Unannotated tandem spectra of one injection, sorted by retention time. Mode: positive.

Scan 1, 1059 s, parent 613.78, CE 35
very strong, > 60 %:
531.54	569.83
strong, 25–60 %:
596.17
medium, 5–25 %:
594.09

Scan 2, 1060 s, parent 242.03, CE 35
very strong, > 60 %:
200.91
medium, 5–25 %:
218.13	223.86	225.17

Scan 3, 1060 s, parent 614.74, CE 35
very strong, > 60 %:
381.18
strong, 25–60 %:
257.13	262.25	264.95

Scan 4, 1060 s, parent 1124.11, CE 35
very strong, > 60 %:
1033.51
strong, 25–60 %:
991.73	1096.15

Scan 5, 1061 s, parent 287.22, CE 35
very strong, > 60 %:
269.81
strong, 25–60 %:
186.97
medium, 5–25 %:
148.90	199.29	222.89	270.97

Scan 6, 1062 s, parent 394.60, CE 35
very strong, > 60 %:
363.08	377.62
medium, 5–25 %:
280.80	339.17	376.98

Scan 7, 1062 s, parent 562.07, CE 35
very strong, > 60 %:
543.92	544.87

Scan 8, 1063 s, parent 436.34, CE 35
very strong, > 60 %:
391.14
medium, 5–25 %:
377.96	418.11
weak, ≤ 5 %:
260.44	374.36

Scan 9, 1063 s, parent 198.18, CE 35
very strong, > 60 %:
96.95	121.00	137.31	156.78
strong, 25–60 %:
66.92	69.09	70.86	83.13	100.19
medium, 5–25 %:
72.21	78.94	97.83	107.16	114.05	125.07	141.92

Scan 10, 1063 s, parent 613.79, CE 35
very strong, > 60 %:
553.35

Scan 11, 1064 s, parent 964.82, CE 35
very strong, > 60 %:
719.79

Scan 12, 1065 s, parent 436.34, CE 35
very strong, > 60 %:
391.04
medium, 5–25 %:
407.25
weak, ≤ 5 %:
278.73	417.29

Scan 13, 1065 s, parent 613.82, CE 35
very strong, > 60 %:
573.08
strong, 25–60 %:
236.65	583.82

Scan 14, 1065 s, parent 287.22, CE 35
very strong, > 60 %:
224.85	246.06	269.56
strong, 25–60 %:
199.10	208.99
medium, 5–25 %:
197.29	270.43

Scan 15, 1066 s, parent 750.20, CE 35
very strong, > 60 %:
366.35	542.42	745.19

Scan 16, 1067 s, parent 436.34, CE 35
very strong, > 60 %:
390.78	391.40
weak, ≤ 5 %:
257.03	315.17	394.98

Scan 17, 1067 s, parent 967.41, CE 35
very strong, > 60 %:
916.38
strong, 25–60 %:
949.44
medium, 5–25 %:
905.82

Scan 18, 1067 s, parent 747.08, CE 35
very strong, > 60 %:
226.55	714.01

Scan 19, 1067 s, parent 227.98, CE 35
very strong, > 60 %:
186.96
medium, 5–25 %:
210.25
weak, ≤ 5 %:
92.96	211.21

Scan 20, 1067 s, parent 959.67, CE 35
very strong, > 60 %:
430.19

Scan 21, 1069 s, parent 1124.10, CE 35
very strong, > 60 %:
444.72	893.08

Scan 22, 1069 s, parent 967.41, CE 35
very strong, > 60 %:
347.56

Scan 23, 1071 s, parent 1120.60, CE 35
very strong, > 60 %:
573.38	1089.29	1090.40

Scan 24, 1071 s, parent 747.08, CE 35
very strong, > 60 %:
666.95	720.69

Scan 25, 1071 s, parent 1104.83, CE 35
very strong, > 60 %:
317.07	1050.18

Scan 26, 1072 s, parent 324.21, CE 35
very strong, > 60 %:
268.24
weak, ≤ 5 %:
212.11

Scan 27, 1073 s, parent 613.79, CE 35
very strong, > 60 %:
315.64	573.99

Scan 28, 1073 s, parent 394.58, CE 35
very strong, > 60 %:
209.05

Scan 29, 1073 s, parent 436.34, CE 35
very strong, > 60 %:
392.02
medium, 5–25 %:
195.31	221.10	277.49	367.25	379.17	395.67	419.07

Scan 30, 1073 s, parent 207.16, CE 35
very strong, > 60 %:
151.01
strong, 25–60 %:
89.13
medium, 5–25 %:
82.94	132.96	145.01	202.42
weak, ≤ 5 %:
100.95

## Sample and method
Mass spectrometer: LTQ-FT (Thermo Fisher Scientific)
Sample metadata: blank or medium control
Study: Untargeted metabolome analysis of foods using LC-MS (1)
